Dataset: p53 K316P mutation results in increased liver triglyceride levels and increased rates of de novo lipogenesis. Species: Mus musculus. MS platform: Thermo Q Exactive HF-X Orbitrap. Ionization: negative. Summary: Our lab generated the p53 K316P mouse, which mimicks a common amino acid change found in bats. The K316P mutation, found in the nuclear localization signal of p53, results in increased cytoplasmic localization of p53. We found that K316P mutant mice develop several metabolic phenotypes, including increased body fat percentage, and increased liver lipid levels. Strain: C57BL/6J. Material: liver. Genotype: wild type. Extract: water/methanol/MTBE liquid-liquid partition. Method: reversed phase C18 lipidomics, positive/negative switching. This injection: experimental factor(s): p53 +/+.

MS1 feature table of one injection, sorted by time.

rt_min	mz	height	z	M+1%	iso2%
4.77	792.648	2.7e5	-	-	-
4.77	307.195	2.7e5	-	-	-
4.77	790.633	2.5e5	-	-	-
4.77	776.616	2.5e5	-	-	-
4.77	714.291	2.4e5	-	-	-
4.77	409.263	2.2e5	-	-	-
4.77	627.488	2.2e5	-	-	-
4.77	255.233	1.7e5	-	-	-
4.77	327.006	1.3e5	-	-	-
4.79	473.283	7.2e5	1	36	-
4.79	279.164	5.7e5	-	-	-
4.79	1003.675	5.6e5	1	48	-
4.79	469.284	3.6e5	-	-	-
4.79	529.306	3.2e5	-	-	-
4.79	275.169	2.0e5	-	-	-
4.79	440.999	1.4e5	-	-	-
4.79	864.545	1.3e5	-	-	-
4.82	862.604	4.3e5	-	-	-
4.82	534.357	3.4e5	-	-	-
4.82	302.031	1.5e5	-	-	-
4.84	832.477	1.1e6	1	59	18
4.84	594.379	3.9e5	-	-	-
4.84	782.617	2.4e5	-	-	-
4.84	411.243	2.0e5	-	-	-
4.84	308.998	1.2e5	-	-	-
4.87	780.602	2.5e5	-	-	-
4.87	459.027	1.2e5	-	-	-
4.87	651.498	1.1e5	-	-	-
4.89	354.982	9.1e4	-	-	-
4.89	353.004	9.1e4	-	-	-
4.91	453.304	1.5e5	-	-	-
4.91	680.037	1.1e5	-	-	-
4.94	374.989	1.4e5	-	-	-
4.94	772.479	1.2e5	-	-	-
4.94	507.316	1.2e5	-	-	-
4.94	768.603	1.1e5	-	-	-
4.94	398.988	9.5e4	-	-	-
4.94	471.008	9.0e4	-	-	-
4.94	339.008	8.8e4	-	-	-
4.94	410.989	8.6e4	-	-	-
4.94	235.926	6.5e4	-	-	-
4.94	248.934	6.4e4	-	-	-
4.96	580.235	5.3e5	1	28	-
4.96	629.505	3.9e5	-	-	-
4.96	460.348	2.7e5	-	-	-
4.96	631.502	1.8e5	-	-	-
4.96	418.995	1.4e5	-	-	-
4.96	304.984	1.4e5	-	-	-
4.96	497.332	1.4e5	-	-	-
4.96	654.509	1.3e5	-	-	-
4.96	487.021	1.3e5	-	-	-
4.96	423.008	1.2e5	-	-	-
4.96	781.606	1.2e5	-	-	-
4.96	278.987	1.1e5	-	-	-
4.96	395.014	8.9e4	-	-	-
4.96	336.991	8.1e4	-	-	-
4.99	548.299	8.2e5	1	29	-
4.99	863.510	3.3e5	-	-	-
4.99	656.524	3.2e5	-	-	-
4.99	279.233	3.1e5	-	-	-
4.99	405.106	3.0e5	-	-	-
4.99	616.285	2.3e5	-	-	-
4.99	983.610	2.2e5	-	-	-
4.99	684.273	1.8e5	-	-	-
4.99	407.104	1.8e5	-	-	-
4.99	807.624	1.7e5	1	66	-
4.99	570.207	1.4e5	-	-	-
4.99	538.269	1.4e5	-	-	-
4.99	733.654	1.3e5	-	-	-
4.99	579.228	1.1e5	-	-	-
4.99	505.012	1.1e5	-	-	-
4.99	637.517	1.0e5	-	-	-
4.99	454.996	9.4e4	-	-	-
4.99	431.013	9.0e4	-	-	-
4.99	406.995	8.0e4	-	-	-
5.01	630.344	1.5e5	-	-	-
5.01	405.017	1.2e5	-	-	-
5.01	367.019	9.4e4	-	-	-
5.01	630.044	9.3e4	-	-	-
5.01	475.001	9.1e4	-	-	-
5.01	368.998	8.7e4	-	-	-
5.04	441.204	2.9e5	-	-	-
5.04	506.326	2.5e5	-	-	-
5.04	347.013	1.2e5	-	-	-
5.04	323.014	9.1e4	-	-	-
5.04	250.995	8.6e4	-	-	-
5.04	437.024	7.8e4	-	-	-
5.06	449.376	3.4e5	-	-	-
5.06	360.991	1.3e5	-	-	-
5.06	487.195	1.3e5	-	-	-
5.06	297.244	1.1e5	-	-	-
5.06	375.007	9.9e4	-	-	-
5.06	322.994	9.9e4	-	-	-
5.06	447.008	9.8e4	-	-	-
5.06	524.278	9.6e4	-	-	-
5.06	415.002	9.5e4	-	-	-
5.06	382.995	9.3e4	-	-	-
5.06	247.000	9.1e4	-	-	-
5.06	344.998	6.8e4	-	-	-
5.06	315.007	6.2e4	-	-	-
5.08	525.018	1.2e5	-	-	-
5.08	864.520	1.1e5	-	-	-
5.08	340.984	1.0e5	-	-	-
5.08	348.991	9.8e4	-	-	-
5.08	400.986	9.6e4	-	-	-
5.08	331.000	8.3e4	-	-	-
5.08	651.056	7.6e4	-	-	-
5.10	604.345	1.9e5	-	-	-
5.10	298.994	1.2e5	-	-	-
5.10	318.982	9.5e4	-	-	-
5.10	276.991	9.5e4	-	-	-
5.10	350.126	8.9e4	-	-	-
5.10	419.013	8.4e4	-	-	-
5.10	404.998	8.2e4	-	-	-
5.10	443.013	7.9e4	-	-	-
5.12	551.034	1.1e5	-	-	-
5.12	461.004	9.5e4	-	-	-
5.12	910.038	9.0e4	-	-	-
5.15	1665.956	1.9e5	-	-	-
5.15	862.525	1.5e5	-	-	-
5.15	843.065	1.2e5	-	-	-
5.15	1185.832	1.1e5	-	-	-
5.15	512.999	7.8e4	-	-	-
5.15	350.989	7.6e4	-	-	-
5.15	394.995	7.2e4	-	-	-
5.17	365.004	1.3e5	-	-	-
5.17	473.004	1.1e5	-	-	-
5.17	303.233	8.9e4	-	-	-
5.17	393.017	8.6e4	-	-	-
5.17	461.023	8.3e4	-	-	-
5.17	428.998	7.3e4	-	-	-
5.19	397.010	9.8e4	-	-	-
5.19	442.995	9.7e4	-	-	-
5.19	341.109	7.8e4	-	-	-
5.19	372.992	7.2e4	-	-	-
5.21	389.005	7.1e4	-	-	-
5.23	413.005	1.1e5	-	-	-
5.23	505.011	9.0e4	-	-	-
5.23	356.998	8.8e4	-	-	-
5.25	1198.820	8.5e4	-	-	-
5.27	300.992	1.1e5	-	-	-
5.27	1947.484	8.3e4	-	-	-
5.27	248.996	7.8e4	-	-	-
5.29	1201.840	1.8e5	-	-	-
5.29	368.998	8.6e4	-	-	-
5.29	416.998	8.2e4	-	-	-
5.31	235.926	2.8e5	-	-	-
5.31	569.024	1.1e5	-	-	-
5.31	554.384	9.9e4	-	-	-
5.34	258.021	1.6e5	-	-	-
5.34	683.046	8.2e4	-	-	-
5.34	310.178	8.1e4	-	-	-
5.36	257.004	1.1e5	-	-	-
5.38	374.988	1.2e5	-	-	-
5.38	502.995	9.8e4	-	-	-
5.39	511.347	1.2e5	-	-	-
5.39	637.517	1.2e5	-	-	-
5.39	455.014	1.1e5	-	-	-
5.41	392.998	9.0e4	-	-	-
5.41	340.984	9.0e4	-	-	-
5.44	522.357	7.2e5	1	21	-
5.44	582.379	7.2e5	1	34	-
5.44	268.986	1.1e5	-	-	-
5.44	861.605	1.0e5	-	-	-
5.44	641.521	9.2e4	-	-	-
5.44	587.015	7.9e4	-	-	-
5.44	354.204	6.9e4	-	-	-
5.46	535.002	8.6e4	-	-	-
5.46	432.992	7.1e4	-	-	-
5.48	235.926	3.1e5	-	-	-
5.48	415.002	1.0e5	-	-	-
5.48	387.025	8.6e4	-	-	-
5.48	396.991	8.2e4	-	-	-
5.48	316.984	7.2e4	-	-	-
5.50	322.994	1.0e5	-	-	-
5.50	458.989	9.0e4	-	-	-
5.50	451.019	8.3e4	-	-	-
5.50	437.004	8.1e4	-	-	-
5.52	843.066	1.2e5	-	-	-
5.52	391.001	1.0e5	-	-	-
5.52	248.996	9.2e4	-	-	-
5.52	283.265	8.0e4	-	-	-
5.52	283.001	7.5e4	-	-	-
5.54	464.315	3.7e5	1	28	-
5.54	370.995	9.7e4	-	-	-
5.54	469.011	8.9e4	-	-	-
5.54	459.008	8.5e4	-	-	-
5.54	305.003	8.2e4	-	-	-
5.54	400.986	7.6e4	-	-	-
5.54	343.001	6.6e4	-	-	-
5.56	302.031	1.1e5	-	-	-
5.56	523.001	8.5e4	-	-	-
5.58	331.022	1.2e5	-	-	-
5.58	290.987	9.8e4	-	-	-
5.60	477.305	2.4e5	-	-	-
5.62	509.331	1.6e5	-	-	-
5.62	456.992	7.9e4	-	-	-
5.62	220.984	6.6e4	-	-	-
5.64	680.036	1.1e5	-	-	-
5.64	329.003	6.7e4	-	-	-
